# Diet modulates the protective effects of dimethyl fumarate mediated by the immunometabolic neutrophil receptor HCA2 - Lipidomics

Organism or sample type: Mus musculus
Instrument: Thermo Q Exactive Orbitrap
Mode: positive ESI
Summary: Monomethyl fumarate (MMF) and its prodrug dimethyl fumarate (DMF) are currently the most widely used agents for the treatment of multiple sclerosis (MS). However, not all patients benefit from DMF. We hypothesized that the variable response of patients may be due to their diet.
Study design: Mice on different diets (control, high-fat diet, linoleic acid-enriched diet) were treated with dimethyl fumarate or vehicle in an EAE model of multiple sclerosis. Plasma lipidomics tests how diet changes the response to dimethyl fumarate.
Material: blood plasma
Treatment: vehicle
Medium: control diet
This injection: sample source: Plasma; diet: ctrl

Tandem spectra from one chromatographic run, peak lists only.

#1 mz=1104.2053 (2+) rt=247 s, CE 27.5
546.3548:999 487.2809:826 547.3571:247 488.2830:138 1069.7186:66 341.3060:46 1070.7290:38 1611.9473:38 487.3527:32 357.9396:27 266.3717:21 382.0898:21

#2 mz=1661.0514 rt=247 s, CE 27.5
546.3552:999 487.2815:931 488.2874:188 1033.3990:152 879.7930:150 677.4449:144 233.6214:101 172.0850:101 144.7077:94 133.5713:93 140.3766:87 144.8582:82 137.1597:81 139.1375:71 126.4866:67

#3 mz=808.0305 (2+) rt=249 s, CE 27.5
184.0729:999 546.3665:636 463.0271:552 306.1171:510 213.2593:448 131.3674:427 201.3027:419 138.1631:377 129.0539:338 131.6788:324 140.6936:313

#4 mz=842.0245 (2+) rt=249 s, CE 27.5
594.8105:999 756.4646:961 609.2656:874 368.8563:867 228.8076:845 297.5746:841 287.8332:825 413.0082:815 275.8667:791 120.6060:640 186.0007:630 163.3378:546

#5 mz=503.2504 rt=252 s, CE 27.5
91.9506:999 410.7095:619 77.8918:508 154.0435:505

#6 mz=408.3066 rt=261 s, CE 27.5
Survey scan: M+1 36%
91.9537:999 91.9489:949 371.6807:875 392.8620:875 81.0188:786 178.1224:693 55.9589:630

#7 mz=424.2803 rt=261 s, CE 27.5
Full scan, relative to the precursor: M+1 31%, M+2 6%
91.9517:999 204.1985:511 340.2716:462 197.9507:456 65.9016:420 336.1235:420

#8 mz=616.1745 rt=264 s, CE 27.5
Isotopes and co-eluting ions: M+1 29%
616.1790:999 557.1666:324 91.9536:222 178.7944:89 511.0026:86 501.1751:85 143.8223:84 91.9483:84 507.3624:83 107.0989:76 65.0127:69 57.9708:64 51.9014:63

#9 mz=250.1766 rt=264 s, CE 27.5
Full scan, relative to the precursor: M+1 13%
250.1784:999 91.9530:21 72.9864:6

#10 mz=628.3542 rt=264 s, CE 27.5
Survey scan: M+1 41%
104.1076:999 501.2980:682 91.9507:391 184.0740:284 560.3645:180 376.2289:129 227.2345:122 619.5395:121 354.7893:118 532.3371:116 399.3422:115 313.3869:113 129.9682:109 85.9379:103 89.9986:101

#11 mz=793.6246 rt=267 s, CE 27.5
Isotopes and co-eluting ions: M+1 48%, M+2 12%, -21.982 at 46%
81.0188:999 250.1781:725 221.1758:538 91.9514:500 94.0265:302 133.0859:251 89.0597:223 786.3761:190 236.1629:160 548.7593:155 641.8195:154 596.1799:151 319.8307:144 761.1651:137 559.9541:127 262.7506:123

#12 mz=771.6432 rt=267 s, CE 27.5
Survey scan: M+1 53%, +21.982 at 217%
89.0599:999 91.9496:713 184.0743:571 133.0865:556 221.7769:501 104.9981:489 412.1470:478 428.7798:455 261.1016:436
